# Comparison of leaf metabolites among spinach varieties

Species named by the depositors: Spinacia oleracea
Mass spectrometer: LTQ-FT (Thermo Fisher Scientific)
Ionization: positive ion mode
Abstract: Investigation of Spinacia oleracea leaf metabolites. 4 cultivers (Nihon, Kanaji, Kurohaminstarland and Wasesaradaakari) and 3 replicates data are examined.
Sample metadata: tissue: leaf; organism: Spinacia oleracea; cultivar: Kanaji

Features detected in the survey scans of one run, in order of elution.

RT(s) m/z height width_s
2117 143.118 8.4e3 23
2117 811.439 6.1e3 11
2120 376.042 1.6e4 32
2120 394.349 1.1e4 17
2122 539.629 1.2e4 15
2124 236.184 3.2e4 23
2124 188.019 9.4e3 13
2124 198.185 5.4e3 13
2124 737.465 4.0e3 10
2126 469.353 4.4e4 40
2126 266.232 3.0e4 28
2126 609.263 1.6e4 46
2126 1125.682 5.4e3 19
2128 914.511 4.8e4 10
2132 142.097 1.9e4 8
2132 224.185 9.2e3 49
2132 188.019 9.0e3 40
2132 812.418 7.4e3 38
2132 610.265 4.6e3 17
2134 553.260 8.4e3 27
2136 377.041 4.8e4 13
2136 933.633 9.2e3 29
2136 1103.700 8.5e3 46
2141 236.184 3.2e4 8
2141 266.232 3.0e4 15
2141 142.097 2.9e4 32
2141 235.177 1.9e4 184
2141 609.262 1.5e4 40
2141 607.264 1.3e4 40
2143 609.299 5.5e3 19
2145 840.401 4.7e4 21
2145 188.020 7.9e3 21
2145 143.118 7.0e3 45
2145 809.416 6.2e3 15
2147 823.336 8.5e3 34
2149 1004.572 1.0e4 17
2151 617.419 4.9e4 13
2151 377.041 3.6e4 11
2151 280.248 9.6e3 13
2155 1091.814 3.4e4 13
2155 810.432 9.1e3 13
2155 677.398 7.8e3 13
2155 610.211 7.7e3 31
2155 380.023 6.2e3 13
2158 1456.080 3.4e4 13
2158 1456.418 3.2e4 13
2158 1101.802 2.4e4 15
2158 1101.551 1.6e4 15
2158 737.465 5.4e3 20
2160 236.184 3.6e4 19
2160 1455.747 3.3e4 13
2160 515.321 3.2e4 9
2160 358.164 2.7e4 11
2160 376.029 2.3e4 94
2160 249.206 2.2e4 15
2160 376.043 1.7e4 15
2160 696.347 1.6e4 7
2162 810.901 1.9e4 29
2162 726.358 9.7e3 62
2164 235.165 1.1e4 34
2166 224.186 8.0e3 30
2168 189.018 6.3e3 16
2170 280.248 2.4e4 14
2170 235.170 4.4e3 15
2173 377.041 3.9e4 19
2173 782.569 9.0e3 14
2173 249.202 8.3e3 23
2173 915.604 8.3e3 30
2174 236.184 3.4e4 38
2174 294.263 1.5e4 8
2174 609.299 5.6e3 16
2176 762.210 3.9e4 13
2176 418.222 2.9e4 8
2176 432.238 1.1e4 11
2176 811.309 7.6e3 7
2176 387.184 6.6e3 11
2178 790.379 2.7e4 9
2178 995.453 2.5e4 11
2178 142.098 2.3e4 13
2178 540.936 5.8e3 9
2180 621.353 1.4e4 11
2180 753.549 6.8e3 11
2180 810.950 5.9e3 11
2182 280.248 2.0e4 15
2186 932.631 1.6e4 10
2186 810.398 1.6e4 19
2186 1232.617 7.5e3 8
2188 142.097 2.6e4 27
2192 380.021 1.8e4 16
2192 759.572 1.7e4 15
2193 253.092 2.1e4 18
2193 381.035 1.6e4 29
2195 126.544 4.1e4 12
2195 1123.676 4.0e4 33
2197 861.357 4.8e4 14
2197 253.079 3.1e4 9
2197 378.026 2.0e4 18
2197 394.337 1.5e4 16
2197 1140.653 1.5e4 30
2200 379.038 3.3e4 73
2202 515.321 3.3e4 10
2202 609.263 2.0e4 17
2204 236.184 3.0e4 7
2204 249.206 2.0e4 15
2209 541.281 2.2e4 28
2210 224.185 8.5e3 26
2212 235.182 1.7e4 8
2212 609.261 1.5e4 44
2214 254.089 2.7e4 14
2214 380.024 4.3e3 12
2217 236.184 4.0e4 22
2217 811.400 7.8e3 22
2219 381.035 1.2e4 30
2219 782.569 5.7e3 10
2221 142.097 2.3e4 22
2221 1495.725 1.2e4 121
2221 359.076 1.1e4 11
2221 736.506 9.5e3 7
2222 394.343 1.1e4 18
2222 1103.702 8.1e3 20
2222 810.950 6.4e3 10
2224 266.232 3.6e4 13
2224 376.029 1.9e4 22
2224 143.118 8.9e3 51
2224 742.529 7.5e3 10
2224 744.553 6.4e3 25
2227 376.042 1.9e4 12
2227 599.395 1.4e4 11
2229 379.038 2.6e4 17
2229 810.900 2.0e4 46
2229 810.433 9.2e3 15
2229 188.019 7.2e3 18
2230 377.041 3.8e4 10
2230 249.206 1.6e4 12
2230 736.473 7.4e3 22
2230 189.017 6.1e3 19
2232 236.184 3.5e4 17
2232 509.287 1.2e4 26
2232 347.076 6.8e3 14
2232 142.098 6.0e3 12
2234 807.379 1.2e4 16
2234 740.493 6.9e3 61
2234 810.447 4.3e3 22
2235 469.353 3.9e4 41
2235 541.280 2.5e4 26
2235 609.263 1.8e4 49
2235 188.019 8.5e3 26
2237 224.185 7.3e3 12
2237 380.023 6.9e3 44
2239 824.406 1.5e4 12
2241 811.382 8.1e3 34
2242 266.232 4.2e4 19
2242 235.165 8.3e3 21
2244 377.041 3.7e4 14
2244 249.206 1.8e4 14
2253 377.041 3.9e4 13
2253 236.184 3.1e4 12
2253 254.089 1.0e4 26
2253 382.029 1.0e4 55
2253 224.185 8.1e3 67
2253 843.453 7.2e3 14
2253 736.518 4.0e3 12
2256 297.075 3.3e4 7
2256 189.018 5.8e3 19
2258 518.316 1.1e4 10
2258 737.464 9.2e3 69
2260 142.097 2.4e4 42
2261 280.248 9.3e3 30
2261 610.270 7.9e3 20
2261 737.509 6.0e3 27
2261 236.178 5.9e3 35
2263 394.328 9.7e3 25
2263 551.350 9.4e3 35
2263 235.165 7.0e3 32
2263 470.347 3.6e3 17
2265 1132.736 1.3e4 87
2265 540.935 5.2e3 14
2265 811.437 5.0e3 19
2266 377.049 3.5e3 26
2268 541.281 2.2e4 51
2268 810.378 1.9e4 362
2270 415.198 9.9e3 11
2270 540.599 7.2e3 20
2270 553.261 6.6e3 25
2272 381.035 1.6e4 47
2272 609.263 1.5e4 18
2274 810.432 9.8e3 35
2274 188.019 6.1e3 15
2276 540.621 5.7e3 20
2277 249.206 1.4e4 9
2277 189.018 5.3e3 16
2279 811.401 9.7e3 15
2279 188.019 8.1e3 39
2281 266.232 4.1e4 37
2281 609.262 1.5e4 25
2281 612.208 1.4e4 66
2283 738.497 2.7e4 166
2283 843.454 1.1e4 29
2283 609.299 9.1e3 13
2283 188.020 9.0e3 9
